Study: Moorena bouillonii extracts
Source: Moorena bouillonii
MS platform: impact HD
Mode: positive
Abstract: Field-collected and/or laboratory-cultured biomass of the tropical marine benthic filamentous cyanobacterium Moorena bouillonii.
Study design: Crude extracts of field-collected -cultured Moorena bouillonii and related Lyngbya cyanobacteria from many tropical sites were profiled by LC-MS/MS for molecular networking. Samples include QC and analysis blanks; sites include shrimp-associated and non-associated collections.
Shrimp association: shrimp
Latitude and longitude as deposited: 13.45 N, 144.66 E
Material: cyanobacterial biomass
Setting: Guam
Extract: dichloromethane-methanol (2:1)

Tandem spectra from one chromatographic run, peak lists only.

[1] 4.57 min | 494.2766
<pre>
398.2748/1.000
426.2715/0.377
400.2727/0.269
362.2971/0.257
399.2784/0.247
434.2531/0.187
162.0903/0.146
428.2699/0.126
436.2502/0.120
390.2928/0.105
427.2743/0.088
462.2481/0.076
363.3011/0.054
464.2458/0.050
</pre>

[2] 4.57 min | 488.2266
<pre>
406.2204/1.000
370.2431/0.787
408.2177/0.680
407.2237/0.265
372.2416/0.224
371.2453/0.197
409.2215/0.115
488.2284/0.074
452.2497/0.059
410.2150/0.053
454.2407/0.028
373.2428/0.024
335.2707/0.016
362.2971/0.016
</pre>

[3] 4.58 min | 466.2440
<pre>
406.2198/1.000
370.2425/0.900
408.2174/0.674
434.2148/0.460
436.2166/0.306
398.2393/0.263
407.2223/0.257
372.2415/0.256
162.0911/0.230
371.2465/0.180
435.2167/0.145
144.0773/0.139
102.0623/0.098
409.2213/0.088
</pre>

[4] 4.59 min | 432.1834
<pre>
396.2051/1.000
398.2029/0.323
397.2086/0.255
360.2272/0.219
169.0341/0.099
182.0431/0.094
361.2303/0.056
399.2052/0.054
126.0111/0.042
432.1831/0.040
170.0408/0.029
168.0262/0.026
238.1102/0.016
338.1608/0.015
</pre>

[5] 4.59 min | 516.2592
<pre>
398.2752/1.000
400.2733/0.274
362.2973/0.251
399.2788/0.250
480.2807/0.204
444.3038/0.087
482.2796/0.061
363.3005/0.057
481.2841/0.049
401.2756/0.045
445.3055/0.022
434.2526/0.021
436.2525/0.012
</pre>

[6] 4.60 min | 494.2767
<pre>
398.2755/1.000
426.2712/0.420
400.2733/0.282
399.2793/0.251
434.2527/0.190
362.2968/0.185
162.0906/0.141
436.2509/0.125
428.2692/0.118
427.2744/0.118
390.2943/0.083
462.2495/0.073
102.0624/0.058
435.2572/0.051
</pre>

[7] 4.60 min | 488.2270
<pre>
406.2209/1.000
370.2432/0.819
408.2165/0.553
372.2415/0.295
407.2242/0.260
371.2463/0.227
398.2768/0.131
452.2451/0.097
485.3536/0.090
409.2243/0.062
488.2300/0.061
426.2714/0.045
434.2530/0.045
486.3523/0.043
</pre>

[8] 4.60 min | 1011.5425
<pre>
480.2815/1.000
516.2593/0.329
482.2795/0.308
481.2863/0.254
518.2561/0.232
398.2752/0.217
444.3039/0.137
517.2618/0.099
483.2822/0.084
400.2731/0.070
399.2795/0.049
519.2587/0.048
445.3091/0.035
520.2566/0.034
</pre>

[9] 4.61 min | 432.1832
<pre>
396.2051/1.000
398.2027/0.332
397.2085/0.262
360.2272/0.207
169.0339/0.097
182.0431/0.085
399.2055/0.053
361.2300/0.052
432.1825/0.044
126.0110/0.037
170.0407/0.027
168.0261/0.021
238.1105/0.016
222.0776/0.014
</pre>

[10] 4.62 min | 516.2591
<pre>
398.2755/1.000
400.2732/0.294
399.2789/0.248
362.2971/0.228
480.2805/0.200
444.3036/0.070
363.3011/0.054
482.2791/0.051
481.2836/0.049
401.2753/0.047
434.2523/0.018
445.3075/0.016
436.2502/0.013
</pre>

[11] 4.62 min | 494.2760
<pre>
398.2751/1.000
426.2714/0.392
400.2729/0.283
399.2787/0.234
434.2523/0.173
362.2971/0.142
162.0900/0.130
428.2686/0.125
436.2507/0.112
427.2734/0.096
462.2479/0.070
390.2933/0.060
435.2556/0.053
401.2765/0.050
</pre>

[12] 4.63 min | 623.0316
<pre>
623.0319/1.000
540.0037/0.894
477.9844/0.334
558.0157/0.278
393.9632/0.186
475.9892/0.184
455.9825/0.152
415.9659/0.120
413.9698/0.110
331.9439/0.098
541.0054/0.098
351.9515/0.076
457.9773/0.053
289.9316/0.051
</pre>

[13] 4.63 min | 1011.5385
<pre>
480.2813/1.000
482.2782/0.330
516.2584/0.299
481.2853/0.257
398.2753/0.207
518.2564/0.182
517.2635/0.099
483.2833/0.073
444.3022/0.066
400.2751/0.055
399.2784/0.046
519.2643/0.041
520.2566/0.038
486.3503/0.024
</pre>

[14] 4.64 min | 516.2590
<pre>
398.2748/1.000
400.2729/0.277
399.2786/0.245
480.2807/0.193
362.2965/0.105
482.2785/0.056
401.2753/0.052
481.2840/0.050
444.3028/0.029
363.3009/0.025
434.2527/0.018
436.2510/0.013
</pre>

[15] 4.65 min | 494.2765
<pre>
398.2750/1.000
426.2710/0.387
399.2779/0.269
400.2729/0.255
434.2523/0.160
162.0905/0.124
428.2688/0.115
436.2507/0.114
427.2740/0.086
362.2968/0.076
462.2494/0.069
401.2746/0.056
102.0620/0.055
435.2570/0.048
</pre>

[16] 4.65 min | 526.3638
<pre>
297.1865/1.000
486.3526/0.488
487.3529/0.405
109.0373/0.387
492.3529/0.355
153.1037/0.321
287.2256/0.250
170.1327/0.240
135.0563/0.228
121.0383/0.201
299.1833/0.200
304.2493/0.199
111.0157/0.189
119.0593/0.189
</pre>

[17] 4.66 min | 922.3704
<pre>
795.4659/1.000
796.4608/0.599
156.0799/0.308
480.2802/0.257
797.4776/0.214
922.3693/0.169
613.3373/0.157
213.1461/0.141
398.2772/0.133
128.0828/0.114
798.4694/0.088
554.3103/0.083
682.4035/0.079
680.3965/0.076
</pre>

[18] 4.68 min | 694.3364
<pre>
694.3374/1.000
389.1861/0.498
328.1211/0.315
390.1901/0.115
615.2589/0.095
329.1237/0.090
306.1378/0.086
529.2209/0.067
131.0245/0.056
241.1265/0.036
581.2380/0.032
637.3040/0.028
647.2853/0.027
307.1365/0.022
</pre>

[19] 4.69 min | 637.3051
<pre>
551.2627/1.000
581.2418/0.978
637.3041/0.833
552.2688/0.546
525.1779/0.424
393.0798/0.369
582.2444/0.334
337.0149/0.270
531.2391/0.102
526.1815/0.098
553.2715/0.095
619.2877/0.094
147.0925/0.069
469.1158/0.068
</pre>

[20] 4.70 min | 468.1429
<pre>
430.1673/1.000
394.1899/0.794
432.1651/0.644
396.1868/0.288
431.1709/0.252
395.1930/0.206
433.1686/0.165
434.1632/0.126
468.1424/0.097
169.0337/0.094
466.1465/0.093
182.0432/0.085
397.1909/0.064
358.2109/0.047
</pre>

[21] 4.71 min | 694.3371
<pre>
694.3355/1.000
389.1854/0.448
328.1206/0.337
581.2430/0.285
637.3042/0.184
390.1883/0.156
615.2606/0.123
131.0231/0.107
329.1252/0.084
582.2437/0.084
306.1353/0.073
638.3062/0.068
659.2918/0.062
241.1267/0.057
</pre>

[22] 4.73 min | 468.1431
<pre>
430.1671/1.000
394.1897/0.755
432.1646/0.602
396.1871/0.242
431.1709/0.232
395.1929/0.191
433.1674/0.152
434.1626/0.120
169.0340/0.092
182.0436/0.091
466.1449/0.077
468.1425/0.071
397.1902/0.062
358.2098/0.036
</pre>

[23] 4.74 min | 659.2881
<pre>
659.2877/1.000
656.3326/0.209
657.3367/0.115
583.2474/0.018
381.1554/0.016
544.3965/0.011
512.3732/0.010
391.1577/0.009
373.2246/0.008
380.1758/0.008
</pre>

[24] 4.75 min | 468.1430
<pre>
430.1675/1.000
394.1892/0.883
432.1649/0.630
396.1871/0.310
431.1706/0.256
395.1928/0.223
433.1676/0.161
169.0340/0.141
434.1623/0.122
182.0436/0.115
466.1441/0.080
397.1906/0.075
468.1433/0.072
358.2109/0.050
</pre>

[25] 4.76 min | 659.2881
<pre>
656.3328/1.000
659.2881/0.667
657.3337/0.501
381.1553/0.058
382.1597/0.031
512.3716/0.013
123.0525/0.011
555.2297/0.011
494.1832/0.010
373.2607/0.010
</pre>

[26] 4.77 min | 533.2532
<pre>
515.2414/1.000
533.2518/0.879
496.3724/0.648
516.2433/0.385
497.3773/0.215
410.2964/0.158
498.3530/0.100
500.2168/0.093
517.2521/0.082
500.3675/0.076
505.2548/0.065
346.1889/0.065
260.1136/0.051
518.2308/0.047
</pre>

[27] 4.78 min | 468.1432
<pre>
430.1671/1.000
394.1895/0.751
432.1646/0.580
396.1867/0.250
431.1703/0.218
395.1924/0.208
433.1672/0.158
434.1617/0.120
182.0428/0.118
169.0339/0.112
468.1406/0.067
466.1449/0.060
397.1902/0.054
126.0109/0.048
</pre>

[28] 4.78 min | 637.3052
<pre>
581.2416/1.000
469.2295/0.585
637.3041/0.454
551.2636/0.408
393.0788/0.396
582.2432/0.394
525.1776/0.381
634.3489/0.356
337.0142/0.325
470.2331/0.202
635.3531/0.199
526.1788/0.157
288.1652/0.151
552.2665/0.132
</pre>

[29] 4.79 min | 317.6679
<pre>
288.1655/1.000
182.0430/0.881
289.1695/0.262
194.0439/0.245
166.0478/0.233
164.0304/0.175
229.1048/0.170
167.0360/0.168
235.0738/0.163
105.0415/0.159
173.0375/0.149
93.0393/0.139
235.1027/0.128
276.1646/0.119
</pre>

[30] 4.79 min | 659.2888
<pre>
656.3322/1.000
657.3342/0.466
659.2883/0.250
381.1549/0.072
382.1530/0.010
</pre>
